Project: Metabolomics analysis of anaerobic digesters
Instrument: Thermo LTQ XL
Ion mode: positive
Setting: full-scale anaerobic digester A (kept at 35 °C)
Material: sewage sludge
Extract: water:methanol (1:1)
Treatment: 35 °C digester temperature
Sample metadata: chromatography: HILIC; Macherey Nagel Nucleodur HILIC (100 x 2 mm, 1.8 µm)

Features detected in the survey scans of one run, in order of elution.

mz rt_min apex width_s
567.328 7.78 9.6e3 19
381.726 7.79 1.3e4 5
285.289 7.79 9.1e3 4
243.287 7.79 8.7e3 35
302.268 7.81 9.5e3 4
260.221 7.81 9.1e3 30
164.117 7.81 8.7e3 13
389.713 7.82 3.0e4 16
694.422 7.82 1.0e4 23
118.086 7.84 4.4e4 14
402.264 7.84 1.6e4 5
81.987 7.87 1.9e4 24
356.352 7.87 1.1e4 5
274.237 7.87 8.9e3 11
329.153 7.88 2.2e4 7
733.362 7.88 1.2e4 25
360.236 7.88 1.0e4 8
306.264 7.88 9.6e3 17
160.108 7.88 8.9e3 7
60.044 7.90 3.8e5 9
401.261 7.90 1.1e5 13
74.096 7.90 6.7e4 15
411.726 7.90 4.4e4 14
265.154 7.90 2.1e4 9
178.122 7.90 2.0e4 10
784.491 7.90 1.8e4 17
411.321 7.90 9.3e3 20
263.142 7.91 3.1e4 6
325.072 7.91 9.6e3 18
358.367 7.91 9.2e3 17
392.747 7.93 2.3e4 7
232.190 7.93 8.7e3 14
295.165 7.94 2.0e4 21
199.180 7.94 1.1e4 13
401.763 7.96 4.3e4 13
60.063 7.96 2.5e4 10
180.138 7.96 2.3e4 8
123.089 7.96 1.7e4 13
422.191 7.96 1.5e4 15
455.347 7.96 1.1e4 27
267.170 7.97 3.0e4 5
412.228 7.97 2.3e4 10
368.752 7.97 1.4e4 10
95.060 7.97 1.0e4 27
192.141 7.98 3.0e4 12
326.067 7.98 1.1e4 17
124.094 8.00 7.7e4 16
123.089 8.00 2.1e4 5
111.091 8.00 9.8e3 33
424.277 8.03 1.3e4 21
366.202 8.03 8.8e3 21
245.186 8.04 2.7e5 16
390.765 8.04 1.2e4 12
83.060 8.04 8.9e3 23
472.316 8.06 6.1e4 12
164.106 8.06 5.0e4 16
59.059 8.06 3.0e4 6
397.711 8.06 2.4e4 14
380.301 8.06 1.8e4 7
114.091 8.06 1.8e4 35
414.761 8.06 1.7e4 16
483.311 8.06 1.5e4 12
330.336 8.06 9.2e3 19
453.343 8.07 1.1e5 12
268.097 8.07 2.5e4 29
475.325 8.07 1.6e4 14
436.217 8.07 1.2e4 10
288.117 8.07 9.7e3 13
60.044 8.09 3.8e5 8
64.015 8.09 3.0e5 13
423.274 8.09 1.3e5 13
202.180 8.09 2.8e4 18
444.203 8.09 2.1e4 16
459.350 8.09 1.0e4 8
500.379 8.09 9.5e3 9
165.109 8.10 1.0e5 26
433.739 8.10 5.8e4 12
334.274 8.10 2.0e4 9
429.306 8.10 1.1e4 8
286.119 8.12 2.8e4 7
387.246 8.12 2.4e4 12
330.238 8.12 2.1e4 13
412.778 8.12 1.6e4 9
410.718 8.12 1.3e4 17
400.755 8.12 1.0e4 13
60.057 8.12 9.6e3 17
192.141 8.13 2.7e4 12
409.760 8.13 2.1e4 21
402.314 8.13 1.7e4 10
100.112 8.13 1.6e4 9
109.076 8.13 1.5e4 12
95.060 8.13 9.4e3 36
316.223 8.15 2.0e4 12
268.102 8.15 1.6e4 17
309.180 8.15 1.5e4 9
446.290 8.15 1.4e4 18
464.333 8.15 1.3e4 9
306.263 8.15 1.2e4 14
249.126 8.15 1.0e4 13
101.072 8.16 1.6e4 7
97.076 8.16 9.3e3 17
411.321 8.16 8.8e3 13
507.328 8.18 1.4e4 12
447.765 8.18 1.2e4 17
425.752 8.18 1.1e4 12
409.259 8.19 4.6e4 21
400.253 8.19 2.4e4 10
424.326 8.19 1.0e4 11
445.287 8.21 1.1e5 15
467.804 8.21 2.7e4 5
466.216 8.21 1.9e4 14
434.791 8.22 1.3e4 6
455.752 8.24 6.0e4 15
286.119 8.24 1.3e4 6
419.276 8.24 1.2e4 61
449.797 8.24 1.1e4 9
268.103 8.25 1.5e4 30
442.310 8.25 8.9e3 14
237.123 8.27 2.0e4 9
436.774 8.27 1.3e4 10
96.921 8.27 1.1e4 23
287.116 8.28 9.0e4 27
359.233 8.28 2.0e4 12
346.233 8.28 1.5e4 27
422.769 8.28 1.4e4 16
302.305 8.28 1.0e4 22
672.472 8.28 9.4e3 5
419.724 8.30 2.9e4 19
468.304 8.30 1.5e4 27
463.302 8.30 1.4e4 19
737.565 8.30 1.0e4 5
456.805 8.30 1.0e4 8
467.300 8.33 1.1e5 11
431.774 8.33 2.8e4 13
471.809 8.33 1.2e4 7
432.731 8.33 1.1e4 18
446.339 8.33 9.2e3 14
64.015 8.34 2.7e5 8
231.170 8.34 1.7e5 17
166.106 8.34 7.1e4 58
477.765 8.34 6.8e4 13
422.266 8.34 2.7e4 9
441.736 8.34 2.7e4 13
488.230 8.34 2.6e4 9
126.127 8.34 1.6e4 12
469.778 8.34 1.5e4 9
212.086 8.34 1.3e4 21
458.297 8.34 1.0e4 19
614.429 8.34 9.6e3 16
444.204 8.34 9.0e3 5
494.323 8.34 8.7e3 8
178.125 8.36 1.7e4 24
60.044 8.37 3.5e5 8
431.272 8.37 4.7e4 24
79.989 8.39 4.1e5 6
109.076 8.39 2.0e4 13
286.108 8.39 1.3e4 12
165.113 8.40 1.9e5 55
232.173 8.40 1.9e4 16
124.087 8.40 1.1e4 24
306.263 8.40 1.1e4 20
614.929 8.40 9.7e3 8
165.109 8.42 1.1e5 24
104.992 8.42 2.0e4 23
350.207 8.42 8.7e3 19
118.086 8.43 8.0e4 14
332.218 8.43 2.3e4 33
81.044 8.45 1.2e4 12
359.228 8.45 9.5e3 16
502.256 8.46 1.7e4 11
490.316 8.46 1.7e4 22
585.408 8.46 1.6e4 12
500.830 8.46 1.4e4 9
499.778 8.48 7.3e4 9
685.486 8.48 1.6e4 9
146.093 8.48 1.4e4 10
474.214 8.48 1.3e4 17
105.042 8.48 1.3e4 47
351.071 8.48 1.0e4 9
491.792 8.48 9.2e3 22
254.157 8.48 9.1e3 13
123.095 8.48 8.8e3 8
287.116 8.49 9.3e4 12
510.242 8.49 1.9e4 13
401.275 8.49 1.4e4 13
335.038 8.49 1.2e4 23
64.015 8.51 3.1e5 5
489.313 8.51 1.2e5 14
333.042 8.51 9.7e4 36
453.285 8.51 5.5e4 15
463.749 8.51 3.6e4 14
370.998 8.51 2.3e4 9
253.085 8.51 1.8e4 16
83.060 8.51 9.6e3 22
140.001 8.52 1.4e5 45
350.068 8.52 5.8e4 44
164.107 8.52 3.1e4 20
444.280 8.52 2.3e4 10
556.387 8.52 2.1e4 6
496.227 8.52 1.6e4 6
109.076 8.52 1.5e4 21
476.758 8.52 1.4e4 16
364.091 8.52 1.2e4 13
286.108 8.52 1.2e4 4
330.263 8.52 1.2e4 12
411.321 8.52 9.4e3 22
325.072 8.55 1.2e4 37
453.789 8.55 1.2e4 13
334.045 8.55 1.1e4 25
578.399 8.55 1.0e4 8
466.794 8.55 9.2e3 13
532.255 8.57 2.2e4 14
286.106 8.57 1.7e4 11
289.112 8.57 9.7e3 4
463.305 8.57 9.4e3 6
96.921 8.57 8.9e3 13
511.326 8.58 9.1e4 18
153.090 8.58 5.4e4 50
205.097 8.58 3.6e4 11
522.293 8.58 3.3e4 15
336.191 8.58 1.1e4 19
229.154 8.58 9.7e3 18
207.159 8.58 8.8e3 14
117.113 8.61 1.1e5 22
104.992 8.61 2.5e4 18
155.087 8.61 1.9e4 22
532.757 8.61 1.6e4 17
527.365 8.63 1.2e4 10
164.116 8.63 8.9e3 9
302.207 8.64 2.6e4 14
607.421 8.64 9.5e3 13
475.298 8.66 5.7e4 13
521.791 8.66 5.4e4 18
511.828 8.66 4.3e4 15
544.306 8.66 2.2e4 20
286.122 8.66 1.4e4 10
549.379 8.66 1.1e4 12
485.762 8.67 4.3e4 12
488.305 8.67 1.9e4 13
534.343 8.67 1.6e4 13
554.770 8.67 1.3e4 22
466.292 8.67 1.1e4 28
77.071 8.67 1.0e4 7
488.237 8.67 8.9e3 14
64.015 8.69 2.9e5 9
166.086 8.69 2.8e5 8
130.097 8.69 1.2e4 8
499.373 8.69 8.8e3 29
60.044 8.70 3.5e5 10
543.804 8.70 3.9e4 16
509.235 8.70 9.0e3 17
455.347 8.72 1.4e4 28
533.339 8.73 8.1e4 17
316.223 8.73 2.9e4 13
554.268 8.73 1.7e4 13
268.102 8.73 1.7e4 7
120.080 8.73 1.4e4 14
498.770 8.73 1.1e4 12
64.015 8.75 3.6e5 6
288.117 8.75 1.2e4 19
497.311 8.76 5.6e4 16
546.282 8.76 2.2e4 7
112.895 8.76 2.0e4 24
488.807 8.76 1.0e4 12
165.109 8.78 4.6e4 7
507.775 8.78 3.4e4 16
153.032 8.78 1.4e4 17
555.854 8.79 3.7e4 14
568.295 8.79 2.1e4 7
391.284 8.79 9.5e3 48
217.154 8.81 4.9e4 13
497.812 8.81 2.9e4 9
126.021 8.81 2.9e4 30
510.318 8.81 2.1e4 8
499.384 8.82 8.9e3 5
529.788 8.84 3.0e4 10
318.202 8.84 2.2e4 16
576.784 8.84 2.1e4 6
520.783 8.84 1.4e4 12
288.191 8.84 1.0e4 11
611.353 8.84 9.8e3 6
253.118 8.84 9.8e3 19
241.049 8.84 9.7e3 8
555.352 8.85 7.7e4 13
565.817 8.85 5.6e4 14
518.240 8.85 1.7e4 14
130.108 8.85 1.3e4 7
519.323 8.87 4.3e4 19
60.055 8.87 2.1e4 8
143.048 8.87 1.2e4 37
335.038 8.87 9.9e3 6
576.282 8.90 2.3e4 18
540.253 8.90 2.2e4 10
345.213 8.90 1.0e4 10
165.109 8.91 5.3e4 4
286.107 8.91 1.9e4 21
268.102 8.91 1.5e4 13
588.332 8.93 2.5e4 8
532.331 8.93 1.2e4 21
382.028 8.93 9.0e3 26
577.365 8.94 6.7e4 13
235.074 8.94 4.4e4 37
373.244 8.94 1.9e4 21
598.796 8.94 1.6e4 13
98.975 8.94 1.3e4 29
60.057 8.94 1.1e4 19
237.123 8.94 1.1e4 7
541.337 8.96 3.0e4 15
325.072 8.96 2.0e4 13
532.833 8.96 1.4e4 6
289.112 8.96 1.3e4 8
60.044 8.97 3.4e5 18
114.091 8.97 1.5e4 22
590.308 8.97 1.4e4 21
542.796 8.97 1.2e4 10
129.102 8.97 9.3e3 10
587.830 8.99 4.9e4 14
577.867 8.99 3.7e4 17
567.328 8.99 2.2e4 21
562.266 8.99 1.8e4 8
610.847 8.99 9.3e3 9
598.295 9.00 2.9e4 13
551.801 9.00 2.9e4 11
325.072 9.00 2.0e4 4
574.316 9.00 1.8e4 16
540.254 9.03 1.3e4 8
310.092 9.03 9.1e3 11
599.378 9.04 5.8e4 20
610.345 9.04 2.7e4 23
620.308 9.04 2.5e4 13
554.345 9.04 1.4e4 26
96.921 9.04 1.1e4 20
398.001 9.04 1.1e4 11
104.992 9.06 4.2e4 33
612.321 9.06 1.1e4 5
563.350 9.07 3.7e4 12
573.814 9.07 2.7e4 12
325.072 9.07 2.3e4 13
403.255 9.07 1.1e4 6
543.803 9.07 1.0e4 8
701.494 9.07 9.5e3 17
181.028 9.09 1.8e5 100
165.109 9.09 5.1e4 10
279.159 9.09 1.5e4 30
419.275 9.09 9.0e3 6
233.149 9.10 6.5e4 12
609.843 9.10 5.5e4 7
585.363 9.10 2.7e4 19
621.309 9.10 1.6e4 6
139.050 9.10 1.4e4 18
606.794 9.10 1.2e4 17
86.096 9.12 6.3e4 22
162.148 9.12 3.1e4 15
96.921 9.12 1.5e4 21
631.857 9.13 3.0e4 21
455.347 9.15 1.8e4 33
584.278 9.15 1.7e4 17
585.865 9.15 1.7e4 19
206.046 9.15 1.0e4 23
499.373 9.15 9.3e3 19
621.392 9.16 4.6e4 20
642.321 9.16 2.5e4 15
586.823 9.16 1.3e4 6
116.081 9.16 1.1e4 10
200.019 9.16 9.5e3 9
60.044 9.18 3.6e5 6
595.828 9.18 2.3e4 21
56.049 9.18 9.2e3 8
199.180 9.18 8.7e3 5
140.001 9.19 2.3e5 42
112.896 9.19 1.6e4 14
59.073 9.19 1.1e4 41
164.106 9.21 1.7e4 7
653.870 9.22 3.5e4 19
632.359 9.22 3.1e4 9
634.335 9.22 1.4e4 18
598.371 9.22 1.1e4 16
77.071 9.22 1.1e4 8
117.113 9.24 7.1e4 29
268.102 9.24 2.4e4 6
256.964 9.24 1.9e4 59
628.808 9.24 1.1e4 24
104.106 9.24 1.0e4 32
576.358 9.24 9.8e3 18
79.990 9.24 9.6e3 9
203.139 9.27 7.5e4 10
319.136 9.27 1.9e4 14
275.110 9.27 1.4e4 16
607.376 9.28 2.8e4 14
114.091 9.30 1.1e4 21
114.892 9.30 9.5e3 46
643.405 9.31 3.7e4 13
288.191 9.31 1.5e4 28
309.098 9.31 1.5e4 26
620.385 9.31 1.1e4 12
165.109 9.33 4.7e4 4
325.072 9.33 3.5e4 15
664.334 9.33 2.4e4 17
617.841 9.33 1.9e4 22
60.057 9.33 1.5e4 8
